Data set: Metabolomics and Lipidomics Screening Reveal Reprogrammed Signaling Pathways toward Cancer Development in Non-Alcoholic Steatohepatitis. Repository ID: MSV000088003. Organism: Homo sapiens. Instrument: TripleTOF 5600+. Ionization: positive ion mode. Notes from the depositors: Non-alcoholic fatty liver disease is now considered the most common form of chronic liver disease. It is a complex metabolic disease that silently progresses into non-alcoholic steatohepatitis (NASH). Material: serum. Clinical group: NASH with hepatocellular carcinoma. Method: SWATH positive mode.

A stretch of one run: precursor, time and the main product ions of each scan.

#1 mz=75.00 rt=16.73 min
53.0029 100
53.0379 59
55.0563 45
56.0499 46
57.0318 46
58.0660 23
59.0495 999
60.0519 56
60.0815 102
61.0383 183
65.0395 24
67.0501 51
69.0450 339
70.0638 61
72.0445 43
72.0802 73

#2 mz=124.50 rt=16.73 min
55.0540 115
58.0656 588
59.0499 300
59.0717 266
65.0393 226
72.0808 115
73.0653 180
77.0394 84
79.0542 109
91.0559 114
106.0645 74
108.0789 95
114.0967 76
117.0584 83
118.0868 999
120.0800 87
121.0291 153
122.0994 149

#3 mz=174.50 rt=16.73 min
77.0390 354
79.0535 202
91.0543 205
93.0675 195
105.0697 307
107.0469 259
115.0569 173
131.0810 171
133.0674 200
133.1026 200
135.0451 632
135.1094 229
149.0255 511
149.1233 175
151.0814 213
156.0843 178
158.1541 999
162.1137 396

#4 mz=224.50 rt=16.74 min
93.0698 197
119.0465 194
121.0639 203
135.0793 228
137.0590 200
145.0985 206
149.0206 869
159.0668 270
165.0528 182
165.1254 347
173.0800 164
191.1411 272
205.1571 999
209.1513 500
217.1020 271
220.1773 195
221.1824 181
222.1105 196

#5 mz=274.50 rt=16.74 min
57.0685 38
121.0261 47
135.0780 94
137.0579 34
149.0220 999
150.0255 82
158.1893 38
179.1420 38
191.1414 58
205.0833 81
209.1521 215
251.1634 406
252.1649 95
256.2987 105
263.1624 32
269.1921 43
270.3142 553
271.3186 85

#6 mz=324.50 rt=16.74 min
109.0638 199
125.0570 50
137.0575 65
149.0589 68
153.0525 199
181.0484 999
182.0515 145
199.0598 228
255.1204 556
256.1263 166
275.2015 57
282.2769 92
293.2097 68
304.3017 45
307.1298 48
311.1852 144
312.3250 46
320.2964 56

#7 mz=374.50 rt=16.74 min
59.0498 59
85.0287 200
119.0492 73
149.0258 132
299.2026 49
313.2385 62
345.2379 52
351.1817 487
352.1834 126
355.0713 48
357.2795 53
365.2911 273
366.2958 59
367.1548 906
368.1581 266
369.1531 137
369.2835 60
372.3120 999

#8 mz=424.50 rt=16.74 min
337.2519 172
369.2779 999
370.2826 522
387.2926 879
388.2888 317
389.2802 296
391.2806 244
401.2661 240
403.2458 646
404.2487 169
405.2550 181
405.2954 198
409.1873 242
413.2654 276
414.3038 188
415.1506 310
420.3112 168
421.1927 184

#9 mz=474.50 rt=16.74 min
135.1166 379
184.0736 552
195.1380 553
255.1602 163
337.2757 999
338.2778 242
341.0171 233
431.2780 171
445.1174 240
449.2899 405
450.2906 167
460.2838 407
461.2656 564
464.2917 539
465.2830 374
466.3129 286
467.2981 200
471.2740 438

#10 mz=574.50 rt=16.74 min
184.0732 180
464.2809 914
465.2799 320
466.2867 133
490.2963 112
499.2212 344
523.2277 119
551.2997 132
555.1934 167
558.2939 999
559.2906 436
560.2969 192
561.3120 200
562.3162 105
563.3447 109
564.2416 137
568.1396 153
568.3394 144

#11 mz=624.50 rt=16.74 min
557.1631 68
558.1670 36
610.1869 24
614.1831 100
615.1888 43
616.1750 999
617.1807 493
618.1837 139
619.1818 34

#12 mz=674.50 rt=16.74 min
557.1631 22
610.1415 78
611.1440 29
614.1759 55
615.1781 29
616.1743 999
617.1787 387
618.1805 85
638.1573 55
639.1567 31
654.1318 231
655.1376 79
656.1586 23
672.1424 59

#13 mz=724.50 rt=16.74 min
610.1464 121
611.1495 267
612.1403 140
616.1771 382
617.1799 112
618.1791 81
654.1349 316
655.1371 999
656.1346 530
657.1354 126
673.1481 270
674.1607 155
676.1208 108
692.0880 113
700.1389 165
701.1431 684
702.1430 327
722.1212 186

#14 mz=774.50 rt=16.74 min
184.0724 185
614.1816 114
616.1750 999
617.1785 540
618.1857 114
750.0427 158
751.4604 137
753.4359 144
754.4245 162
755.3881 177
758.2215 235
759.2511 184
760.0767 174
760.2157 134
761.2234 203
765.4114 123
766.3621 116
770.3347 116

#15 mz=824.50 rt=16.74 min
554.2018 147
616.1772 999
617.1812 376
638.1636 210
654.1295 515
655.1320 242
766.0127 173
801.5593 154
802.4296 195
804.5240 150
806.4267 141
806.5705 388
808.5901 146
809.3752 178
810.3665 164
814.3877 155
814.5365 178
820.5262 211

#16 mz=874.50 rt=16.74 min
558.2958 188
559.3092 88
577.5179 107
579.5373 140
603.5482 73
614.1755 78
616.1815 999
617.1788 404
618.1789 79
654.1366 172
655.1319 116
750.0499 76
751.0602 78
851.2923 135
855.4109 98
858.5539 101
859.4081 72
869.3234 84

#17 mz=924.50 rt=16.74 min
478.2913 75
554.2048 87
614.1826 74
616.1743 999
617.1790 588
618.1788 145
638.1473 106
654.1242 236
655.1366 108
904.3552 111
905.4646 87
908.2792 93
911.4429 79
913.4715 77
914.1724 106
915.4642 90
916.4379 117
922.0083 72

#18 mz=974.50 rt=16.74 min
554.2066 116
616.1815 999
617.1784 534
618.1769 153
638.1651 111
654.1291 514
655.1410 282
951.4016 124
952.3695 253
954.3084 128
956.3568 156
959.8768 115
962.3232 129
964.3433 899
965.3416 606
966.3504 634
967.3605 220
971.3970 115

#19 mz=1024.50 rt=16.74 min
558.2907 124
582.2895 124
616.1715 999
617.1747 442
654.1321 115
1001.4708 143
1002.2794 107
1004.3224 270
1005.3768 120
1006.3067 170
1007.3370 107
1009.4905 134
1011.3644 90
1011.4344 130
1014.1224 90
1016.8174 107
1020.2843 151
1021.2761 87

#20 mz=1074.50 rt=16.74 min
614.1985 56
616.1783 999
617.1808 554
618.1794 156
1034.6102 49
1051.3728 93
1052.5242 54
1053.4865 66
1054.5503 60
1055.7886 54
1057.4381 95
1060.3754 54
1062.4402 56
1063.4689 52
1064.4718 58
1065.4543 144
1066.4841 121
1069.4451 85

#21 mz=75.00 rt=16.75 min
51.0247 55
53.0022 195
53.0386 108
55.0526 28
58.0260 25
58.0622 30
59.0492 999
60.0464 100
60.0828 45
61.0291 50
63.0224 51
65.0378 72
69.0443 224
70.0679 43
72.0481 27
72.0791 60

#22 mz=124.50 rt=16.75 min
58.0646 433
59.0501 217
59.0721 146
65.0370 125
72.0804 132
73.0645 193
77.0368 120
81.0696 64
91.0528 81
93.0647 93
107.0805 71
108.0788 122
109.0086 69
114.0925 151
118.0865 999
119.0893 68
121.0257 160
122.0962 96

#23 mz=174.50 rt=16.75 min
77.0355 175
91.0545 186
93.0689 234
102.0912 310
107.0476 220
133.0639 211
135.0425 536
135.1007 253
149.0219 526
149.1173 223
150.0268 195
157.0893 200
158.1536 999
161.0627 187
162.1100 444
163.1203 339
167.0723 190
172.0982 208

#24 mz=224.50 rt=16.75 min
91.0535 189
93.0699 239
119.0838 181
129.0680 180
135.0813 302
149.0228 999
159.0644 335
165.0577 287
165.1257 260
191.1389 204
204.1370 217
205.1594 853
206.1629 239
207.1612 182
209.1542 653
217.1038 404
219.1721 203
220.1805 257

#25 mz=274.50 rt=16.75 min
57.0689 37
121.0303 47
135.0815 84
149.0239 999
150.0270 112
158.1914 40
179.1439 42
181.0477 61
205.0839 114
209.1553 226
210.1546 61
249.1509 52
251.1648 539
252.1680 118
253.1718 36
256.3003 123
270.3161 533
271.3186 127

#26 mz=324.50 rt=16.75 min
109.0652 181
125.0609 43
137.0593 78
149.0609 62
153.0543 182
181.0504 999
182.0523 129
199.0614 204
255.1243 537
256.1260 91
275.2000 59
282.2796 67
285.2076 42
293.2118 58
311.1889 112
312.3266 42
314.3447 43
320.2991 43

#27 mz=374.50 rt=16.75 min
59.0499 62
85.0283 154
149.0235 172
173.1532 76
206.1561 59
313.2382 63
331.2517 66
351.1799 520
352.1779 155
353.1934 55
365.2899 291
366.2896 67
367.1512 945
368.1538 266
369.1529 133
369.2813 88
370.2813 54
372.3101 999

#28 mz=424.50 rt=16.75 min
185.1262 135
357.2793 123
369.2768 999
370.2834 286
387.2896 796
388.2993 190
391.2940 125
403.2480 505
404.2475 172
405.1133 190
405.2492 152
405.3035 166
406.2737 125
407.2908 152
409.2967 137
414.2930 114
415.1466 186
420.3102 136

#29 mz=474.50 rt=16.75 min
135.1162 235
177.1255 149
184.0728 279
195.1384 377
217.1225 141
255.1607 148
337.2730 999
338.2735 264
341.0133 172
445.1175 148
449.2902 277
450.2964 159
460.2802 460
461.2686 387
464.2888 200
465.3362 159
466.3169 174
471.2685 208

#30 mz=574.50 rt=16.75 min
184.0741 134
464.2857 657
465.2870 217
466.2896 88
482.2928 103
499.2305 237
554.2040 210
555.1940 191
558.2960 999
559.3001 341
560.3018 103
561.3174 126
563.3222 149
564.2550 142
566.3319 94
568.1533 184
568.3331 189
569.3437 94

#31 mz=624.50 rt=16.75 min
557.1650 78
558.1681 44
614.1819 107
615.1849 48
616.1747 999
617.1810 655
618.1841 136
619.1837 30

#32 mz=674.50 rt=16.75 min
351.1760 23
367.1503 29
557.1564 29
610.1420 98
611.1415 29
614.1812 67
615.1743 36
616.1749 999
617.1802 520
618.1802 125
638.1568 72
639.1605 32
654.1328 247
655.1368 98
656.1575 20
661.1819 23
672.1425 66

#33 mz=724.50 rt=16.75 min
610.1434 121
611.1452 378
612.1366 127
616.1769 568
617.1776 282
648.0927 105
654.1268 310
655.1378 999
656.1378 578
657.1344 145
673.1467 250
674.1415 101
676.1102 107
692.0864 121
701.1421 489
702.1405 298
703.1512 125
722.1119 131

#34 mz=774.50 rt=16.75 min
184.0736 226
351.1805 137
367.1547 124
401.3450 137
616.1771 999
617.1813 410
618.1893 141
751.0478 141
751.4601 204
753.4736 138
756.5715 115
758.2315 199
759.2462 182
760.0919 138
760.2427 152
761.2410 158
766.0073 119
769.3088 113

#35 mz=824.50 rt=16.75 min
184.0716 171
610.1448 203
616.1774 999
617.1718 609
638.1547 300
654.1309 883
655.1288 309
805.4262 169
805.5535 164
806.5750 333
809.3795 205
814.5532 189
816.4808 170
817.4623 189
818.4877 201
820.5247 174
822.3108 190
822.5164 170

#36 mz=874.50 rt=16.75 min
542.3202 100
558.2975 135
579.5319 62
614.1902 90
615.1766 95
616.1796 999
617.1799 470
618.1843 125
654.1218 108
655.1336 97
851.2774 96
853.4999 93
858.5753 93
859.4708 88
860.2776 70
862.2568 91
871.4153 109
872.4729 62

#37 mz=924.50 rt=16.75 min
558.2909 62
614.1831 67
616.1786 999
617.1752 601
618.1703 87
638.1554 112
639.1602 57
654.1342 189
655.1329 60
903.3550 65
905.5311 68
906.2672 61
909.4259 56
910.5469 57
914.1880 54
914.5712 68
918.4973 75
920.3252 73

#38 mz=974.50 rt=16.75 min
478.2896 164
554.2036 109
558.2958 103
610.1404 224
616.1807 999
617.1758 413
618.1794 113
638.1617 131
654.1351 664
655.1276 267
656.1441 111
952.3442 105
953.3782 137
964.3529 796
965.3464 695
966.3393 520
967.3661 189
968.3723 106

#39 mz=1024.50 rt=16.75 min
554.2040 178
558.3011 149
614.1807 114
616.1801 999
617.1797 524
618.1773 107
1001.4746 121
1002.3277 128
1003.3817 147
1005.3122 107
1006.4042 175
1008.4508 104
1009.5180 172
1019.3918 126
1020.2878 220
1020.5881 140
1021.2957 101
1022.3125 125

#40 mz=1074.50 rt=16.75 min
558.2924 101
614.1900 90
616.1789 999
617.1791 480
618.1860 100
654.1313 77
1051.3640 97
1054.4199 79
1055.4608 79
1057.4154 82
1058.4957 97
1062.4137 80
1063.4348 95
1065.4464 80
1066.4185 77
1066.5497 85
1069.4526 121
1072.4530 78

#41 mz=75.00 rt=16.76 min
51.0250 77
53.0026 176
53.0377 48
54.0056 22
58.0256 23
58.0634 96
59.0497 999
60.0456 88
60.5811 24
61.0297 120
68.0553 25
69.0442 217
70.0652 65
72.0790 57

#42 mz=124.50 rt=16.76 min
55.0534 68
58.0645 660
59.0483 104
59.0721 184
65.0372 123
72.0795 123
73.0648 150
77.0372 101
80.0397 68
91.0521 76
93.0568 103
107.0694 70
108.0788 83
109.0098 95
118.0861 999
119.0861 149
120.0827 92
121.0254 193

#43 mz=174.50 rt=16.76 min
59.0483 178
73.0637 172
79.0545 266
81.0713 199
102.0900 209
115.0558 171
133.0644 226
134.0852 184
135.0447 420
149.0212 763
156.0390 180
158.0970 228
158.1523 999
162.1118 243
163.0376 270
163.1229 210
171.1461 169
172.1098 174

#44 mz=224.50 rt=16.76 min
77.0393 191
91.0539 278
93.0694 232
95.0858 212
107.0871 232
131.0882 221
135.0803 337
145.1019 211
149.0230 854
159.0619 328
165.0553 276
165.1282 523
205.1591 999
206.1569 226
209.1535 732
217.1086 227
219.1713 268
220.1843 242

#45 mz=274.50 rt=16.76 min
57.0702 43
121.0278 43
135.0812 107
137.0594 38
149.0236 999
150.0269 128
179.1450 32
181.0487 38
191.1416 35
205.0870 58
209.1553 193
251.1652 387
252.1671 60
253.1694 29
256.3001 91
269.2138 42
270.3151 380
271.3199 89

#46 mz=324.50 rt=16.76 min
79.0542 40
109.0645 253
135.0441 47
137.0578 68
149.0596 80
153.0541 179
181.0494 999
182.0530 192
199.0615 291
255.1226 657
256.1270 118
275.2048 41
282.2809 73
293.2076 59
304.3010 62
307.1321 50
311.1866 123
312.3247 49

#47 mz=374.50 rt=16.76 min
59.0507 85
85.0282 137
149.0218 173
173.1539 86
206.1529 56
313.2376 88
351.1795 521
352.1790 119
353.1911 77
359.2050 61
365.2901 293
366.2930 84
367.1518 999
368.1545 279
369.1492 155
369.2739 67
371.2363 61
372.3102 899

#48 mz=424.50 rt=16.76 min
319.2379 124
337.2538 150
355.2608 107
369.2759 999
370.2808 271
371.2670 178
387.2853 820
388.2935 272
389.2717 146
403.2437 408
405.1046 119
405.2372 130
405.2985 149
409.2785 180
410.2765 131
411.2688 105
413.2601 101
415.1512 150

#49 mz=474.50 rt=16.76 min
135.1161 225
184.0725 197
195.1380 297
337.2735 999
338.2784 290
341.0175 164
413.2742 113
445.1202 171
449.2897 237
459.2839 107
460.2792 428
461.2717 459
462.2761 165
464.2704 113
465.3334 178
466.3218 167
467.3203 114
471.2631 171

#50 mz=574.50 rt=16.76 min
184.0719 87
464.2796 522
465.2844 211
490.2898 76
499.2156 236
554.2014 138
555.1859 195
558.2933 999
559.2993 387
560.2919 152
561.3202 221
563.3273 166
564.2494 158
565.3274 107
566.3218 76
568.1429 81
568.3379 177
569.3260 87

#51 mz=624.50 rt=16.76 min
557.1602 81
558.1644 47
610.1834 22
614.1822 99
615.1799 60
616.1722 999
617.1776 516
618.1805 168
619.1784 35

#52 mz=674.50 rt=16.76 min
351.1789 25
367.1516 28
557.1659 30
610.1426 74
611.1465 26
614.1816 57
615.1810 27
616.1746 999
617.1824 733
618.1862 204
619.1804 20
638.1574 70
639.1633 29
652.1383 29
654.1321 240
655.1349 97
661.2794 37
672.1392 68

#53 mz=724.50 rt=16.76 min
610.1376 107
611.1450 313
612.1371 177
616.1731 405
617.1797 180
648.0930 91
654.1326 183
655.1313 999
656.1353 440
657.1372 157
673.1454 262
674.1542 106
676.1121 101
692.0765 143
701.1396 624
702.1353 310
703.1340 81
722.1190 178

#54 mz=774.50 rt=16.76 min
184.0727 142
351.1815 119
367.1499 116
554.2081 133
616.1753 999
617.1729 439
618.1788 95
751.4542 217
752.0571 107
754.4451 119
756.5519 108
757.5060 116
758.2255 235
758.5180 102
759.2216 166
760.2179 116
767.2981 100
771.5226 95

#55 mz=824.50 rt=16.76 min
554.2129 161
610.1419 269
616.1721 875
617.1755 368
638.1592 267
654.1276 999
655.1465 387
656.1473 191
672.1450 258
750.0451 196
766.0289 258
776.0372 164
805.3673 162
806.5709 344
807.5650 207
809.3654 239
816.4852 173
817.4753 177

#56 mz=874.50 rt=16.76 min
542.3245 164
554.1987 103
558.2902 291
559.2988 145
610.1349 83
616.1763 999
617.1810 360
618.1898 130
655.1432 98
850.5161 87
851.3244 104
852.2960 111
855.3618 102
859.5840 85
860.2842 122
868.3234 159
868.5564 95
874.5099 89

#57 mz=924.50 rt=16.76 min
478.3068 50
554.2037 72
558.2946 72
614.1832 63
615.1808 55
616.1784 999
617.1799 417
618.1803 137
638.1536 77
654.1289 143
655.1389 78
767.0364 49
903.4054 75
904.8912 58
905.3920 50
907.4422 62
914.2202 53
918.2963 61

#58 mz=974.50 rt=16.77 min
558.2942 159
610.1461 107
616.1721 889
617.1755 341
638.1481 144
639.1634 106
654.1266 540
655.1315 232
656.1380 143
953.3369 134
958.4703 123
963.3316 142
964.3489 999
965.3502 460
966.3541 375
967.3495 270
968.3478 131
971.4008 205

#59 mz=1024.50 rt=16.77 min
558.2940 190
616.1803 999
617.1754 361
618.1870 126
654.1327 96
1001.7793 125
1004.3192 211
1004.5337 99
1005.3781 129
1005.6104 108
1006.3861 113
1007.3428 88
1008.4435 133
1010.6129 129
1012.5703 96
1016.4113 106
1020.2778 86
1022.3789 113

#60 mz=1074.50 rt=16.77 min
416.2132 52
558.2967 119
614.1871 57
616.1780 999
617.1716 439
618.1890 74
654.1200 52
1051.3645 81
1055.4430 62
1056.6958 68
1058.4058 68
1060.5385 92
1062.4169 56
1063.4445 70
1064.4517 66
1065.4460 79
1067.3586 77
1069.4669 73
